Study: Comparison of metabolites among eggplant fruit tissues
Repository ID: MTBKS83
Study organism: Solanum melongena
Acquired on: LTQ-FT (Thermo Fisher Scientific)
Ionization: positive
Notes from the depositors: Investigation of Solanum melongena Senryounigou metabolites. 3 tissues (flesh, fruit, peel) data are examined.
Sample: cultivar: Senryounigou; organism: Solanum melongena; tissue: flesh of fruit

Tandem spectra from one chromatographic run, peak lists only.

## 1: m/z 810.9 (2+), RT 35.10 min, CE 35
439.2 (2), 456.3 (3), 555.3 (2), 666.1 (12), 666.9 (3), 679.9 (38), 680.5 (35), 681.5 (4), 722.6 (19), 723.6 (4), 728.0 (6), 736.6 (100), 737.4 (13), 738.1 (5), 788.0 (9), 788.7 (7), 793.3 (9), 794.2 (2), 994.5 (6), 1065.6 (10), 1066.6 (5), 1136.5 (3), 1164.7 (19), 1165.6 (15), 1166.7 (4), 1221.7 (9), 1222.7 (5), 1223.7 (2)

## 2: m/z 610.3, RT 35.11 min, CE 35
174.3 (3), 195.1 (18), 224.3 (2), 236.2 (6), 254.3 (2), 336.3 (3), 337.3 (2), 348.4 (2), 365.3 (12), 366.3 (4), 367.6 (2), 368.3 (9), 380.1 (2), 381.3 (2), 395.5 (4), 397.3 (100), 398.3 (24), 399.3 (3), 434.3 (3), 436.4 (14), 437.3 (3), 448.3 (97), 449.3 (27), 450.2 (3), 577.4 (24), 578.4 (7), 591.4 (2), 592.4 (3)

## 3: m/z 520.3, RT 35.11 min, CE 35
184.2 (1), 335.3 (100), 336.4 (20), 415.4 (1), 502.2 (9), 503.2 (2)

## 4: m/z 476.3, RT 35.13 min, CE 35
335.3 (100), 336.3 (16), 458.3 (3)

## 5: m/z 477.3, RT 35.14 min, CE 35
335.3 (100), 336.3 (21), 337.4 (2), 458.2 (4), 459.3 (1)

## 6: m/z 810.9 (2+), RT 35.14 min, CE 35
308.3 (3), 538.4 (3), 666.1 (13), 667.0 (4), 671.2 (2), 680.1 (61), 681.0 (7), 681.7 (3), 722.6 (14), 723.6 (4), 727.5 (4), 728.4 (4), 736.7 (100), 737.5 (14), 738.1 (5), 788.2 (19), 789.0 (4), 793.7 (6), 994.4 (5), 1065.6 (9), 1066.6 (4), 1136.6 (2), 1164.6 (16), 1165.6 (13), 1166.7 (3), 1221.6 (8), 1222.6 (5), 1223.8 (3)

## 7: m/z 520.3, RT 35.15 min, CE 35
335.3 (100), 336.4 (19), 415.3 (2), 502.2 (8), 503.2 (2)

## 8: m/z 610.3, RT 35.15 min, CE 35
174.2 (3), 195.1 (16), 224.2 (3), 236.2 (8), 337.4 (2), 348.3 (3), 365.2 (13), 366.3 (4), 368.2 (13), 369.3 (3), 380.3 (3), 395.3 (4), 396.3 (6), 397.3 (100), 398.3 (27), 399.4 (3), 413.4 (2), 434.2 (3), 436.2 (15), 437.3 (3), 448.3 (99), 449.3 (23), 450.3 (5), 560.5 (2), 577.3 (24), 578.4 (9), 579.4 (3), 592.4 (4)

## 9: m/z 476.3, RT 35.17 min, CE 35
335.4 (100), 336.4 (14), 458.2 (3)

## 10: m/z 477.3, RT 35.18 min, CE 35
335.3 (100), 336.3 (22), 337.3 (2), 458.2 (4)

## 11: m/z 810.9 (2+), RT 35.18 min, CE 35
308.3 (4), 538.4 (4), 665.8 (13), 666.5 (16), 667.5 (4), 680.1 (100), 681.0 (18), 722.7 (20), 723.7 (4), 727.7 (8), 736.3 (75), 737.1 (96), 738.2 (6), 787.9 (20), 788.7 (14), 793.2 (12), 794.2 (7), 994.5 (8), 995.5 (3), 996.6 (3), 1065.6 (10), 1066.6 (12), 1067.7 (3), 1164.5 (29), 1165.5 (23), 1166.7 (5), 1221.6 (11), 1222.6 (8)

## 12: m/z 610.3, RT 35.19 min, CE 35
174.2 (2), 192.3 (2), 195.1 (16), 224.2 (3), 236.2 (8), 336.2 (2), 337.3 (2), 365.3 (13), 366.2 (4), 368.3 (10), 369.4 (3), 380.4 (3), 395.3 (5), 396.4 (8), 397.3 (87), 398.4 (23), 399.4 (4), 413.4 (2), 434.1 (4), 436.2 (18), 437.3 (3), 448.3 (100), 449.3 (23), 450.3 (4), 577.3 (21), 578.3 (8), 592.3 (4), 593.3 (3)

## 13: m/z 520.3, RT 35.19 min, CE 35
335.3 (100), 336.4 (19), 348.3 (1), 502.3 (9), 503.4 (2)

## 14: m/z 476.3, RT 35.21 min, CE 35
335.3 (100), 336.3 (17), 458.3 (3)

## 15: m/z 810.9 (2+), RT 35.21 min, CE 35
308.4 (4), 421.3 (3), 439.3 (3), 657.9 (2), 666.2 (16), 667.0 (2), 679.8 (29), 680.6 (33), 681.6 (3), 722.6 (12), 723.5 (2), 727.8 (6), 728.5 (3), 736.6 (100), 737.5 (17), 780.3 (2), 788.2 (24), 789.3 (3), 793.0 (8), 994.4 (2), 1065.5 (8), 1066.5 (5), 1164.6 (18), 1165.6 (13), 1166.6 (3), 1221.6 (9), 1222.6 (4), 1358.8 (2)

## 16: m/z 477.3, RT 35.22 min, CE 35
335.3 (100), 336.3 (22), 337.3 (2), 458.2 (4), 459.3 (1)

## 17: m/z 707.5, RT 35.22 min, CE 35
317.4 (7), 522.5 (1), 540.5 (2), 559.2 (1), 577.4 (2), 595.5 (100), 596.5 (23), 613.6 (1), 675.6 (2)

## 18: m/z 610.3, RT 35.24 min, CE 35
174.3 (2), 195.2 (13), 196.1 (2), 224.2 (2), 236.2 (8), 336.4 (3), 365.3 (12), 366.3 (4), 367.5 (2), 368.3 (10), 369.4 (3), 381.4 (2), 395.3 (3), 397.2 (100), 398.4 (25), 399.5 (4), 413.3 (2), 434.2 (2), 436.3 (11), 437.3 (3), 448.3 (97), 449.3 (20), 450.3 (4), 577.4 (22), 578.4 (8), 579.3 (2), 591.3 (1), 592.2 (4)

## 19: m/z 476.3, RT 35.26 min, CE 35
335.3 (100), 336.3 (20), 458.2 (3), 459.3 (1)

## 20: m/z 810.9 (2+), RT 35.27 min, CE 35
308.3 (2), 538.3 (3), 666.1 (18), 667.0 (4), 671.2 (2), 680.1 (69), 681.1 (13), 722.4 (9), 723.1 (7), 727.4 (3), 728.1 (4), 736.6 (100), 737.6 (18), 787.9 (8), 788.5 (10), 789.2 (3), 792.9 (3), 793.6 (7), 994.6 (5), 995.6 (2), 1065.5 (9), 1066.6 (5), 1164.6 (20), 1165.6 (13), 1166.7 (4), 1221.6 (9), 1222.6 (7), 1358.8 (2)

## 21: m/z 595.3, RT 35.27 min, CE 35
243.3 (2), 261.2 (4), 299.3 (1), 317.2 (6), 318.3 (1), 335.3 (100), 336.4 (3), 382.4 (2), 434.4 (1), 559.1 (5), 577.1 (15), 578.2 (2)

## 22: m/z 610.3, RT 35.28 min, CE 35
174.2 (3), 195.1 (16), 196.1 (2), 224.3 (2), 236.2 (8), 336.3 (3), 365.3 (14), 366.3 (4), 368.2 (9), 369.3 (2), 380.2 (2), 395.4 (3), 397.3 (100), 398.3 (24), 399.3 (2), 404.2 (2), 434.3 (2), 436.2 (13), 437.2 (2), 448.2 (86), 449.2 (22), 450.3 (3), 577.3 (24), 578.3 (8), 579.3 (2), 591.5 (2), 592.4 (3), 593.5 (2)

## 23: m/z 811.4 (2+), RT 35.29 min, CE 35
308.3 (4), 666.2 (28), 667.2 (5), 671.2 (4), 672.2 (4), 680.1 (82), 681.0 (16), 682.0 (4), 722.7 (24), 723.7 (5), 727.7 (8), 728.6 (5), 736.4 (100), 737.1 (70), 738.0 (6), 788.2 (27), 789.1 (8), 793.2 (10), 794.1 (6), 994.6 (7), 995.6 (4), 1065.5 (12), 1066.5 (6), 1164.6 (24), 1165.5 (18), 1166.5 (6), 1221.5 (8), 1222.6 (12)

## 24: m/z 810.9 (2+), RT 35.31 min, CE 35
308.3 (2), 538.3 (2), 666.1 (15), 667.2 (5), 671.3 (2), 672.3 (2), 680.1 (55), 681.2 (8), 722.7 (12), 723.5 (4), 727.7 (6), 728.4 (3), 736.8 (100), 738.1 (6), 779.8 (2), 780.5 (2), 788.2 (21), 793.4 (7), 794.1 (3), 994.4 (4), 995.6 (2), 1065.5 (10), 1066.6 (4), 1164.5 (19), 1165.6 (9), 1166.6 (4), 1221.6 (10), 1222.6 (7)

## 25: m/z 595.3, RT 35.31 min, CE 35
173.2 (1), 183.2 (1), 261.2 (3), 275.3 (1), 279.4 (1), 299.4 (2), 317.3 (8), 335.3 (100), 336.4 (3), 381.4 (2), 383.4 (1), 387.7 (1), 397.5 (1), 433.8 (1), 495.9 (1), 503.5 (1), 538.3 (2), 559.3 (4), 563.2 (2), 577.2 (11), 578.1 (1)

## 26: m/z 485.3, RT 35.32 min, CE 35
313.4 (21), 435.5 (1), 449.3 (95), 453.5 (1), 466.5 (7), 467.2 (100)

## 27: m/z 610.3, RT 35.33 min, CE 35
174.2 (2), 195.2 (16), 224.2 (5), 236.1 (9), 336.2 (2), 337.3 (2), 365.2 (11), 366.3 (3), 368.3 (13), 369.4 (3), 380.4 (3), 395.5 (3), 396.6 (12), 397.3 (95), 398.2 (29), 399.4 (5), 404.2 (2), 434.3 (2), 436.2 (14), 437.3 (3), 448.3 (100), 449.3 (24), 450.4 (3), 577.3 (30), 578.3 (9), 591.5 (2), 592.3 (3), 593.4 (2)

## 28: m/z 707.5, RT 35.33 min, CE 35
317.4 (5), 335.4 (2), 397.4 (1), 407.4 (1), 521.3 (1), 577.7 (1), 595.5 (100), 596.5 (24), 613.6 (2), 689.5 (1)

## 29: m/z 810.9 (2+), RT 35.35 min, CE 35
308.4 (4), 456.3 (2), 538.3 (2), 657.6 (2), 666.2 (16), 667.0 (5), 671.2 (2), 679.9 (28), 680.7 (36), 722.6 (18), 723.6 (2), 727.8 (8), 736.6 (100), 737.6 (22), 788.2 (16), 789.0 (6), 793.2 (8), 794.0 (4), 994.5 (5), 995.4 (3), 1065.6 (10), 1066.6 (5), 1067.7 (2), 1164.5 (18), 1165.6 (12), 1166.6 (5), 1221.6 (10), 1222.6 (6)

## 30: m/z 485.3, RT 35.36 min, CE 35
313.3 (15), 373.5 (2), 449.3 (83), 467.0 (100)

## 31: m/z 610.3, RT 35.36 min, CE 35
174.2 (4), 195.1 (16), 224.0 (3), 236.2 (8), 237.1 (2), 336.3 (2), 337.3 (2), 365.2 (14), 366.3 (5), 368.3 (11), 369.3 (2), 380.4 (2), 395.3 (3), 397.2 (100), 398.3 (22), 399.3 (3), 413.3 (2), 434.4 (2), 436.2 (13), 437.3 (3), 448.3 (100), 449.3 (22), 450.3 (3), 577.4 (25), 578.4 (10), 591.4 (3), 592.3 (3), 593.3 (2)

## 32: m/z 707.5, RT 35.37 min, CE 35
315.5 (2), 317.5 (2), 335.5 (1), 353.4 (1), 521.5 (1), 539.6 (1), 595.5 (100), 596.5 (25)

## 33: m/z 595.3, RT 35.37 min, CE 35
175.3 (1), 182.2 (2), 204.5 (2), 243.4 (5), 252.2 (2), 261.2 (7), 317.3 (7), 335.3 (100), 336.4 (11), 338.3 (2), 381.4 (3), 382.5 (2), 383.4 (7), 391.3 (1), 397.3 (1), 405.2 (1), 407.4 (2), 417.9 (2), 423.7 (2), 434.4 (5), 531.4 (2), 534.5 (3), 538.4 (2), 557.9 (1), 559.3 (8), 576.7 (4), 577.3 (18), 578.1 (3)

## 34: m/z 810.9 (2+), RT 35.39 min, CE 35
308.3 (3), 439.1 (2), 626.4 (3), 666.1 (18), 667.1 (4), 679.3 (3), 679.9 (28), 680.6 (39), 681.8 (3), 722.7 (17), 723.6 (5), 727.7 (5), 728.6 (2), 736.7 (100), 737.5 (16), 738.5 (2), 788.1 (14), 789.0 (3), 793.2 (9), 994.5 (4), 995.6 (2), 1065.6 (8), 1066.5 (5), 1164.5 (22), 1165.6 (13), 1166.6 (5), 1221.6 (9), 1222.7 (6)

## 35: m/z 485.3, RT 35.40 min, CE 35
243.1 (1), 313.4 (22), 448.7 (8), 449.3 (91), 456.1 (2), 466.4 (13), 467.1 (100), 468.0 (2)

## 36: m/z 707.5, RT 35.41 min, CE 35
317.4 (4), 521.4 (1), 577.6 (2), 595.5 (100), 596.6 (21), 613.5 (1), 614.7 (1)

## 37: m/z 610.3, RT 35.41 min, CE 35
174.3 (3), 195.1 (15), 196.2 (2), 224.2 (3), 236.2 (8), 348.3 (2), 365.3 (13), 366.4 (4), 368.2 (12), 369.2 (4), 380.4 (2), 395.3 (3), 396.6 (7), 397.3 (95), 398.3 (27), 399.4 (4), 413.2 (2), 434.3 (2), 436.2 (14), 437.2 (4), 448.3 (100), 449.3 (22), 450.2 (4), 577.3 (24), 578.3 (7), 579.3 (2), 591.2 (3), 592.3 (3)

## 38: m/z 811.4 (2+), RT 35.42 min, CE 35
308.3 (4), 456.4 (3), 538.5 (4), 665.9 (15), 666.5 (18), 680.1 (100), 681.1 (20), 722.7 (30), 723.5 (7), 727.7 (9), 736.4 (97), 737.1 (90), 738.1 (10), 780.4 (5), 788.2 (27), 789.3 (7), 793.2 (11), 794.1 (6), 994.7 (6), 1065.5 (9), 1066.6 (9), 1067.6 (3), 1136.7 (3), 1164.6 (29), 1165.7 (17), 1166.6 (6), 1221.6 (11), 1222.7 (14)

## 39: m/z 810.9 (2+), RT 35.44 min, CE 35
308.3 (2), 538.4 (2), 666.1 (18), 667.0 (3), 679.9 (33), 680.6 (33), 681.6 (3), 722.7 (13), 723.7 (3), 727.4 (3), 728.2 (3), 736.7 (100), 737.5 (15), 738.2 (5), 788.2 (21), 789.2 (3), 792.8 (4), 793.4 (5), 794.0 (2), 994.5 (4), 995.5 (3), 1065.6 (11), 1066.5 (4), 1164.6 (19), 1165.6 (11), 1166.7 (5), 1221.6 (10), 1222.7 (4)

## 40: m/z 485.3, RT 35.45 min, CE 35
313.4 (20), 449.3 (79), 465.7 (3), 467.1 (100)

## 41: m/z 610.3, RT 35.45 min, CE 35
174.2 (3), 195.1 (12), 224.3 (2), 236.2 (8), 336.2 (3), 337.2 (2), 348.2 (2), 365.3 (11), 366.3 (6), 367.2 (1), 368.2 (11), 381.3 (2), 395.3 (4), 397.2 (100), 398.3 (28), 399.2 (3), 434.3 (4), 436.2 (13), 437.3 (3), 448.2 (92), 449.3 (21), 450.3 (5), 576.5 (2), 577.3 (20), 578.4 (6), 579.5 (2), 591.5 (2), 592.4 (2)

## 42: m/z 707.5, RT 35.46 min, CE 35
317.3 (3), 335.4 (1), 539.4 (2), 559.6 (1), 560.9 (1), 577.5 (3), 595.5 (100), 596.5 (27), 613.6 (1), 689.5 (1)

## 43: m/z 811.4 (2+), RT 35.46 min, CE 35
308.2 (5), 626.5 (3), 666.1 (16), 666.9 (7), 679.8 (44), 680.6 (54), 681.6 (5), 682.7 (3), 722.6 (24), 723.5 (5), 727.8 (6), 736.5 (100), 737.1 (86), 738.1 (10), 780.3 (4), 788.1 (26), 789.2 (5), 793.3 (10), 794.3 (6), 994.5 (7), 995.4 (3), 1065.5 (12), 1066.6 (7), 1164.6 (24), 1165.6 (16), 1166.7 (7), 1221.6 (8), 1222.6 (9)

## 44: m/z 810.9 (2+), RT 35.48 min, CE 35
308.3 (5), 666.2 (32), 667.1 (9), 671.2 (5), 680.1 (100), 681.1 (16), 722.6 (26), 723.4 (7), 727.9 (9), 736.4 (89), 737.1 (99), 737.9 (8), 788.1 (26), 789.1 (7), 793.1 (14), 794.2 (6), 994.6 (8), 995.6 (4), 1065.6 (14), 1066.6 (8), 1067.5 (4), 1164.6 (40), 1165.6 (20), 1166.6 (6), 1221.6 (16), 1222.7 (10), 1223.7 (3), 1358.6 (3)

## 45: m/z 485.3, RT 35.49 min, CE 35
313.4 (18), 330.2 (1), 372.4 (1), 449.3 (87), 467.0 (100)

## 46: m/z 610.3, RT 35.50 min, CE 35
174.1 (3), 195.2 (12), 196.2 (2), 224.4 (3), 236.1 (8), 237.3 (2), 365.2 (13), 366.3 (7), 367.4 (2), 368.3 (10), 369.2 (2), 395.3 (2), 397.2 (100), 398.4 (22), 399.4 (3), 404.2 (2), 434.3 (3), 436.1 (13), 437.2 (2), 448.2 (92), 449.2 (20), 450.3 (5), 560.3 (2), 577.4 (23), 578.4 (8), 591.3 (2), 592.3 (3), 593.3 (2)

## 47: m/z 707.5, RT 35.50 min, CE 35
315.4 (2), 317.5 (3), 471.2 (1), 503.5 (1), 539.4 (1), 577.5 (3), 595.5 (100), 596.5 (21), 597.3 (1)

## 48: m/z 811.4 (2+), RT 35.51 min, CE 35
308.3 (2), 421.3 (2), 439.4 (3), 665.9 (9), 666.6 (9), 680.1 (56), 681.1 (13), 722.6 (15), 723.6 (4), 727.7 (7), 728.7 (5), 736.6 (100), 737.6 (19), 738.7 (2), 788.2 (19), 789.1 (3), 793.1 (5), 793.9 (4), 794.7 (2), 994.5 (5), 1065.5 (8), 1066.6 (4), 1164.6 (20), 1165.6 (11), 1166.7 (4), 1221.7 (9), 1222.7 (6), 1223.6 (3)

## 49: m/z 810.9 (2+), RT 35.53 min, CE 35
308.3 (3), 456.3 (2), 538.4 (2), 666.1 (18), 667.0 (6), 679.8 (35), 680.5 (37), 681.5 (5), 722.6 (18), 723.6 (4), 727.8 (6), 736.7 (100), 737.5 (12), 738.2 (4), 780.2 (4), 788.2 (15), 789.1 (5), 793.2 (6), 794.1 (3), 994.6 (5), 995.6 (2), 1065.6 (11), 1066.6 (5), 1164.6 (20), 1165.6 (12), 1166.6 (4), 1221.6 (10), 1222.6 (5)

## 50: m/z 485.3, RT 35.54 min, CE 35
313.3 (18), 343.9 (1), 372.4 (1), 449.4 (79), 451.5 (2), 455.2 (1), 466.5 (14), 467.2 (100)

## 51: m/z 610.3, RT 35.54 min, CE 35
174.2 (4), 195.1 (15), 196.2 (2), 224.1 (3), 236.2 (8), 242.2 (2), 336.2 (3), 365.3 (14), 366.4 (3), 368.2 (11), 369.3 (3), 380.3 (2), 395.3 (3), 397.2 (100), 398.4 (24), 399.3 (5), 404.2 (3), 434.4 (3), 436.2 (14), 437.3 (4), 448.3 (95), 449.4 (23), 450.4 (6), 577.3 (29), 578.3 (11), 579.3 (2), 591.4 (2), 592.3 (3)
